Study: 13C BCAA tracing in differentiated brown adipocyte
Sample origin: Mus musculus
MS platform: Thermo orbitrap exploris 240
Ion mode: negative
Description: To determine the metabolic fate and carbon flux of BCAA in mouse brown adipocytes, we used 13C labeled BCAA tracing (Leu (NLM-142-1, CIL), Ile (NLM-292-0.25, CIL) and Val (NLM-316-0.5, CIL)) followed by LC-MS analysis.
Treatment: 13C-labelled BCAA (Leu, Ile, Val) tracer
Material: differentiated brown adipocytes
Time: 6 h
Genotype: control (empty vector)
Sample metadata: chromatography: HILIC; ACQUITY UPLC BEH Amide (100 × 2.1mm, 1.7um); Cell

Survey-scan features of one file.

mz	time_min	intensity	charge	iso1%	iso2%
190.0632	7.00	7.8e4	-	-	-
171.0064	7.00	7.5e4	-	-	-
338.0990	7.00	7.5e4	-	-	-
420.1014	7.00	7.3e4	-	-	-
193.0354	7.01	7.1e5	1	6	-
330.0768	7.01	3.3e5	-	-	-
278.0006	7.01	2.1e5	-	-	-
179.0381	7.01	1.4e5	-	-	-
194.9059	7.03	5.0e5	-	-	-
235.9536	7.03	3.4e5	-	-	-
313.9311	7.03	1.2e5	-	-	-
232.9791	7.03	1.1e5	-	-	-
272.8833	7.03	9.1e4	-	-	-
173.9575	7.03	7.5e4	-	-	-
155.0018	7.04	7.7e5	-	-	-
154.0622	7.06	9.4e5	1	18	-
180.0591	7.06	7.8e5	-	-	-
129.0193	7.06	5.6e5	1	14	-
506.1362	7.06	1.8e5	-	-	-
443.1405	7.06	1.7e5	-	-	-
182.0221	7.06	1.5e5	-	-	-
318.0766	7.07	8.6e5	-	-	-
340.0579	7.07	3.0e5	-	-	-
135.9805	7.07	3.0e5	-	-	-
328.9845	7.07	1.7e5	-	-	-
387.0258	7.07	1.7e5	-	-	-
131.0261	7.07	1.7e5	-	-	-
353.1562	7.07	1.4e5	-	-	-
260.9804	7.07	1.3e5	-	-	-
349.0748	7.07	1.1e5	-	-	-
410.9870	7.07	1.0e5	-	-	-
447.0346	7.07	9.2e4	-	-	-
103.0400	7.07	7.3e4	-	-	-
333.1307	7.07	7.2e4	-	-	-
320.0834	7.07	7.0e4	-	-	-
547.1686	7.08	1.0e6	-	-	-
179.0511	7.08	9.4e5	-	-	-
223.0200	7.08	9.0e5	-	-	-
104.0353	7.08	8.3e5	-	-	-
283.0298	7.08	7.1e5	-	-	-
325.1255	7.08	7.0e5	1	25	17
236.0776	7.08	5.2e5	-	-	-
305.0232	7.08	4.1e5	-	-	-
200.0330	7.08	3.2e5	-	-	-
261.0593	7.08	3.2e5	-	-	-
156.9908	7.08	2.9e5	-	-	-
173.0932	7.08	2.9e5	-	-	-
263.0125	7.08	2.8e5	-	-	-
203.0863	7.08	2.4e5	-	-	-
299.0063	7.08	2.2e5	-	-	-
344.1016	7.08	2.0e5	-	-	-
282.0336	7.08	1.7e5	-	-	-
165.0404	7.08	1.7e5	-	-	-
365.0315	7.08	1.7e5	-	-	-
362.0856	7.08	1.7e5	-	-	-
311.1099	7.08	1.6e5	-	-	-
341.1085	7.08	1.4e5	-	-	-
196.0544	7.08	1.2e5	-	-	-
125.0245	7.08	1.2e5	-	-	-
403.0829	7.08	1.1e5	-	-	-
113.0245	7.08	1.1e5	-	-	-
262.9553	7.08	1.1e5	-	-	-
116.0354	7.08	1.0e5	-	-	-
78.9588	7.08	8.6e4	-	-	-
401.1298	7.08	8.2e4	-	-	-
380.0588	7.08	8.2e4	-	-	-
320.9973	7.08	8.0e4	-	-	-
368.9764	7.08	7.9e4	-	-	-
285.9712	7.08	7.5e4	-	-	-
105.9895	7.08	7.3e4	-	-	-
137.0357	7.08	7.3e4	-	-	-
406.1288	7.08	7.0e4	-	-	-
366.1085	7.10	1.0e6	1	18	52
87.0087	7.10	7.3e5	-	-	-
217.0030	7.10	6.8e5	1	6	-
118.0510	7.10	6.2e5	-	-	-
203.0742	7.10	4.0e5	-	-	-
131.0462	7.10	3.2e5	-	-	-
177.0404	7.10	3.2e5	-	-	-
199.0014	7.10	3.1e5	-	-	-
99.0087	7.10	3.0e5	-	-	-
334.1259	7.10	2.8e5	-	-	-
179.0637	7.10	2.8e5	-	-	-
114.0197	7.10	2.7e5	-	-	-
321.0805	7.10	2.5e5	-	-	-
345.0151	7.10	2.5e5	-	-	-
343.0618	7.10	2.5e5	-	-	-
269.0879	7.10	2.3e5	-	-	-
159.0299	7.10	2.2e5	-	-	-
324.0939	7.10	2.2e5	-	-	-
266.0881	7.10	2.1e5	-	-	-
191.0197	7.10	2.1e5	-	-	-
331.0439	7.10	2.0e5	-	-	-
158.0094	7.10	1.9e5	-	-	-
115.0037	7.10	1.8e5	-	-	-
164.0387	7.10	1.6e5	-	-	-
203.9679	7.10	1.6e5	-	-	-
184.0284	7.10	1.5e5	-	-	-
325.0770	7.10	1.5e5	-	-	-
365.0893	7.10	1.5e5	-	-	-
130.0510	7.10	1.5e5	-	-	-
324.0510	7.10	1.4e5	-	-	-
163.0249	7.10	1.4e5	-	-	-
71.0138	7.10	1.4e5	-	-	-
166.9837	7.10	1.2e5	-	-	-
90.0277	7.10	1.1e5	-	-	-
258.9823	7.10	1.0e5	-	-	-
221.0123	7.10	8.1e4	-	-	-
227.0050	7.10	7.4e4	-	-	-
184.9379	7.10	7.4e4	-	-	-
116.0718	7.10	7.3e4	-	-	-
136.9645	7.11	4.5e5	-	-	-
156.0303	7.11	1.2e5	-	-	-
171.1027	7.11	8.2e4	-	-	-
155.0018	7.13	8.8e5	-	-	-
181.9860	7.13	8.5e5	1	6	-
278.9814	7.13	5.5e5	-	-	-
228.0490	7.13	4.5e5	-	-	-
326.1095	7.13	3.4e5	-	-	-
416.1407	7.13	2.0e5	-	-	-
361.0067	7.13	1.5e5	-	-	-
96.9696	7.13	9.2e4	-	-	-
339.0691	7.14	5.5e5	-	-	-
103.0594	7.14	5.3e5	-	-	-
245.9712	7.14	4.4e5	-	-	-
194.9059	7.14	4.1e5	-	-	-
150.0593	7.14	3.3e5	-	-	-
293.0992	7.14	3.0e5	-	-	-
319.0947	7.14	2.6e5	-	-	-
359.0443	7.14	2.6e5	-	-	-
336.0510	7.14	2.1e5	-	-	-
353.0364	7.14	1.8e5	-	-	-
231.0235	7.14	1.5e5	-	-	-
320.0112	7.14	1.4e5	-	-	-
361.0511	7.14	1.4e5	-	-	-
170.0345	7.14	1.3e5	-	-	-
507.1017	7.14	1.3e5	-	-	-
331.0722	7.14	1.2e5	-	-	-
104.0628	7.14	1.2e5	-	-	-
201.9813	7.14	1.1e5	-	-	-
230.0557	7.14	1.1e5	-	-	-
247.9781	7.14	7.9e4	-	-	-
169.0312	7.14	7.8e4	-	-	-
136.9645	7.16	4.9e5	-	-	-
163.0026	7.16	2.6e5	-	-	-
488.1621	7.16	2.4e5	1	23	-
98.0247	7.16	2.2e5	-	-	-
183.9707	7.16	1.9e5	-	-	-
451.1139	7.16	1.8e5	-	-	-
78.9590	7.16	1.6e5	-	-	-
294.1026	7.16	1.0e5	-	-	-
243.0622	7.16	9.3e4	-	-	-
290.1271	7.16	8.2e4	-	-	-
286.0503	7.16	7.0e4	-	-	-
475.1115	7.17	6.5e5	1	30	29
497.0935	7.17	6.2e5	1	26	-
207.0510	7.17	3.9e5	-	-	-
367.0561	7.17	3.0e5	-	-	-
305.0451	7.17	3.0e5	1	16	-
160.0251	7.17	2.8e5	-	-	-
321.0876	7.17	2.2e5	-	-	-
499.1002	7.17	2.0e5	1	31	-
272.0890	7.17	1.8e5	-	-	-
309.0399	7.17	1.7e5	-	-	-
519.0755	7.17	1.4e5	-	-	-
258.0732	7.17	1.0e5	-	-	-
320.0560	7.17	9.4e4	-	-	-
292.1337	7.17	8.8e4	-	-	-
490.1683	7.17	7.9e4	-	-	-
666.1293	7.17	7.8e4	-	-	-
307.1146	7.17	7.8e4	-	-	-
635.1426	7.18	1.0e6	1	24	20
657.1248	7.18	3.9e5	1	27	26
307.0749	7.18	2.2e5	-	-	-
123.9021	7.18	2.1e5	-	-	-
114.9363	7.18	1.6e5	-	-	-
679.1067	7.18	1.5e5	1	31	-
310.0791	7.18	1.3e5	-	-	-
406.0015	7.18	1.3e5	-	-	-
344.0319	7.18	1.2e5	-	-	-
125.9004	7.18	9.5e4	-	-	-
116.9345	7.18	8.7e4	-	-	-
438.0822	7.20	2.1e5	1	31	-
233.0474	7.20	2.1e5	-	-	-
279.0350	7.20	2.0e5	-	-	-
391.0538	7.20	7.5e4	-	-	-
357.0118	7.20	6.9e4	-	-	-
462.0798	7.21	3.6e5	1	19	-
236.9992	7.21	1.5e5	-	-	-
301.0656	7.21	1.3e5	-	-	-
215.0172	7.21	1.1e5	-	-	-
401.1298	7.21	8.6e4	-	-	-
289.0179	7.23	8.5e5	1	20	7
386.9689	7.23	6.1e5	1	12	-
71.0138	7.23	4.9e5	1	6	-
235.9917	7.23	4.2e5	1	9	37
72.9931	7.23	2.8e5	-	-	-
484.0618	7.23	2.5e5	-	-	-
278.0319	7.23	2.4e5	-	-	-
461.0959	7.23	2.4e5	-	-	-
331.9479	7.23	2.4e5	-	-	-
267.0360	7.23	1.6e5	-	-	-
570.0758	7.23	1.3e5	-	-	-
312.0019	7.23	1.2e5	-	-	-
304.0078	7.23	9.1e4	-	-	-
304.9920	7.23	7.6e4	-	-	-
313.9691	7.24	3.9e5	-	-	-
443.0529	7.24	3.0e5	1	25	10
483.0779	7.24	2.3e5	1	29	27
310.0158	7.24	1.8e5	-	-	-
135.0403	7.24	1.5e5	-	-	-
303.0237	7.24	1.4e5	-	-	-
315.9644	7.24	1.2e5	-	-	-
465.0350	7.24	1.2e5	-	-	-
321.0637	7.24	1.2e5	-	-	-
444.0371	7.24	1.2e5	-	-	-
231.9555	7.24	1.2e5	-	-	-
327.0018	7.24	1.1e5	-	-	-
392.9423	7.24	1.0e5	-	-	-
458.0430	7.24	8.7e4	-	-	-
331.9977	7.24	8.5e4	-	-	-
620.0552	7.24	8.1e4	-	-	-
291.0437	7.24	6.9e4	-	-	-
112.9856	7.26	8.8e5	-	-	-
309.0318	7.26	4.5e5	1	17	9
442.0689	7.26	4.1e5	1	33	9
179.0382	7.26	1.8e5	-	-	-
464.0509	7.26	1.7e5	-	-	-
619.0704	7.26	1.6e5	1	21	-
154.0122	7.27	2.3e5	1	12	-
331.0137	7.27	2.0e5	1	20	-
232.9396	7.27	1.6e5	-	-	-
316.0612	7.27	8.6e4	-	-	-
325.0057	7.27	8.0e4	-	-	-
214.0333	7.29	3.3e5	1	12	-
203.0310	7.29	1.6e5	-	-	-
236.0153	7.30	5.5e5	-	-	-
217.0078	7.30	3.9e5	1	9	6
217.9918	7.30	2.3e5	1	9	-
251.9893	7.30	1.2e5	-	-	-
254.9913	7.30	1.0e5	-	-	-
247.9711	7.30	8.7e4	-	-	-
428.0574	7.31	1.1e5	-	-	-
121.0885	7.33	2.9e5	-	-	-
318.0185	7.33	1.8e5	-	-	-
412.0682	7.33	1.7e5	-	-	-
486.0433	7.33	1.5e5	-	-	-
355.0407	7.33	1.2e5	-	-	-
160.0615	7.33	7.6e4	-	-	-
135.0186	7.34	2.7e5	-	-	-
226.9963	7.37	1.9e5	-	-	-
386.0330	7.37	1.6e5	-	-	-
563.0325	7.37	8.1e4	-	-	-
272.0542	7.38	3.1e5	1	8	-
294.0362	7.38	8.1e4	-	-	-
121.0885	7.41	2.7e5	-	-	-
542.0809	7.41	1.9e5	-	-	-
534.0971	7.42	2.0e5	-	-	-
223.0200	7.42	1.9e5	-	-	-
146.9660	7.42	1.7e5	-	-	-
305.0233	7.42	8.7e4	-	-	-
263.0126	7.42	8.0e4	-	-	-
299.0064	7.44	9.1e4	-	-	-
258.0467	7.44	7.6e4	-	-	-
258.0385	7.45	2.7e5	-	-	-
308.0560	7.45	2.7e5	-	-	-
155.0018	7.46	8.0e5	-	-	-
272.0889	7.46	9.2e4	-	-	-
242.8728	7.46	7.1e4	-	-	-
343.0688	7.48	5.2e5	1	11	9
374.0659	7.48	2.3e5	-	-	-
425.0723	7.48	1.4e5	-	-	-
234.8722	7.48	1.1e5	-	-	-
365.0509	7.48	1.0e5	-	-	-
110.9853	7.49	8.3e5	-	-	-
353.0768	7.49	6.4e5	1	12	8
238.8701	7.49	1.3e5	-	-	-
202.0358	7.49	7.2e4	-	-	-
112.9857	7.51	6.4e5	-	-	-
240.8708	7.51	1.7e5	-	-	-
399.0460	7.51	1.6e5	-	-	-
304.1152	7.51	1.5e5	-	-	-
375.0588	7.51	1.1e5	1	20	-
403.5554	7.51	9.8e4	2	45	-
133.0176	7.51	8.9e4	-	-	-
134.0177	7.52	8.3e5	-	-	-
78.9590	7.52	3.1e5	-	-	-
274.9916	7.52	1.0e5	-	-	-
243.0987	7.52	9.2e4	-	-	-
188.9626	7.52	9.2e4	-	-	-
296.9735	7.52	7.7e4	-	-	-
192.9883	7.53	1.9e5	-	-	-
237.8712	7.53	1.2e5	-	-	-
435.0848	7.53	7.7e4	-	-	-
235.9536	7.55	7.8e5	-	-	-
482.1450	7.55	2.3e5	1	21	12
278.0006	7.55	1.8e5	-	-	-
195.9058	7.55	1.5e5	-	-	-
208.9347	7.55	1.2e5	-	-	-
181.0094	7.55	8.4e4	-	-	-
219.0623	7.55	7.7e4	-	-	-
504.1264	7.55	7.4e4	-	-	-
307.1149	7.55	6.9e4	-	-	-
283.0287	7.55	6.9e4	-	-	-
194.9059	7.56	1.0e6	-	-	-
172.9579	7.56	6.7e5	-	-	-
313.9311	7.56	2.8e5	1	16	11
440.1323	7.56	2.4e5	-	-	-
225.0994	7.56	1.6e5	-	-	-
236.9531	7.56	1.3e5	1	14	-
219.5626	7.56	1.1e5	-	-	-
154.9474	7.56	8.6e4	-	-	-
116.9286	7.57	2.4e5	-	-	-
154.0622	7.57	2.3e5	-	-	-
272.8833	7.57	2.1e5	-	-	-
246.9812	7.57	1.1e5	-	-	-
232.9791	7.57	9.9e4	-	-	-
196.9943	7.57	8.9e4	-	-	-
130.0227	7.59	6.7e5	-	-	-
188.0200	7.59	2.1e5	-	-	-
96.9600	7.60	7.3e5	-	-	-
111.0088	7.60	6.7e5	-	-	-
85.0295	7.60	6.5e5	-	-	-
537.0968	7.60	2.8e5	1	19	-
86.0328	7.60	1.7e5	-	-	-
428.0587	7.60	1.6e5	-	-	-
356.8812	7.60	1.3e5	-	-	-
216.9087	7.60	9.1e4	-	-	-
252.9149	7.62	9.9e5	-	-	-
155.0018	7.62	8.8e5	-	-	-
563.1238	7.62	7.1e5	1	24	20
444.0231	7.62	6.7e5	1	9	-
88.9880	7.62	5.9e5	-	-	-
635.0643	7.62	2.8e5	-	-	-
312.8557	7.62	2.4e5	-	-	-
200.9452	7.62	2.1e5	-	-	-
238.8915	7.62	1.9e5	-	-	-
309.8562	7.62	1.7e5	-	-	-
112.0122	7.62	1.7e5	-	-	-
131.0261	7.62	1.6e5	-	-	-
310.8550	7.62	1.4e5	-	-	-
466.0051	7.62	1.4e5	-	-	-
348.9023	7.62	1.3e5	-	-	-
177.0225	7.62	1.2e5	-	-	-
210.9105	7.62	9.5e4	-	-	-
314.8585	7.62	8.6e4	-	-	-
336.8591	7.63	4.3e5	-	-	-
661.0913	7.63	2.1e5	-	-	-
429.0580	7.63	1.9e5	-	-	-
178.9632	7.63	1.1e5	-	-	-
456.8079	7.63	1.1e5	-	-	-
281.0583	7.63	7.6e4	-	-	-
203.0861	7.63	7.1e4	-	-	-
314.8770	7.64	8.6e5	-	-	-
302.5337	7.64	5.7e5	2	26	-
254.8943	7.64	4.8e5	-	-	-
196.8854	7.64	4.1e5	-	-	-
292.8951	7.64	3.5e5	-	-	-
98.9643	7.64	2.7e5	-	-	-
161.0455	7.64	2.5e5	-	-	-
259.8395	7.64	2.4e5	-	-	-
97.9595	7.64	2.4e5	-	-	-
412.8440	7.64	2.3e5	-	-	-
218.9052	7.64	1.8e5	-	-	-
236.8838	7.64	1.8e5	-	-	-
232.8834	7.64	1.8e5	-	-	-
198.9191	7.64	1.4e5	-	-	-
541.9909	7.64	1.3e5	-	-	-
203.0741	7.64	9.9e4	-	-	-
234.9320	7.64	9.5e4	-	-	-
704.0421	7.66	1.0e6	-	-	-
189.0315	7.66	3.1e5	-	-	-
121.0885	7.66	2.6e5	-	-	-
726.0241	7.66	2.2e5	-	-	-
179.0381	7.66	1.6e5	-	-	-
416.0218	7.66	1.2e5	-	-	-
175.9370	7.66	1.2e5	-	-	-
176.9337	7.66	1.0e5	-	-	-
230.9817	7.66	9.9e4	-	-	-
641.0911	7.66	7.3e4	-	-	-
187.0249	7.67	8.5e5	1	12	-
251.9586	7.67	7.9e5	-	-	-
145.0417	7.67	4.9e5	-	-	-
328.9408	7.67	4.8e5	-	-	-
252.9426	7.67	4.0e5	-	-	-
270.9255	7.67	2.4e5	-	-	-
628.0565	7.67	2.4e5	-	-	-
290.9559	7.67	2.2e5	-	-	-
88.0404	7.67	2.2e5	-	-	-
127.0312	7.67	1.6e5	-	-	-
143.0350	7.67	1.6e5	-	-	-
101.0518	7.67	1.4e5	-	-	-
748.0059	7.67	8.9e4	-	-	-
239.9916	7.67	8.6e4	-	-	-
270.9318	7.69	1.0e6	-	-	-
261.0018	7.69	7.2e5	1	6	-
305.0281	7.69	6.7e5	1	11	-
352.0451	7.69	4.9e5	-	-	-
402.9865	7.69	4.4e5	-	-	-
326.0050	7.69	3.7e5	-	-	-
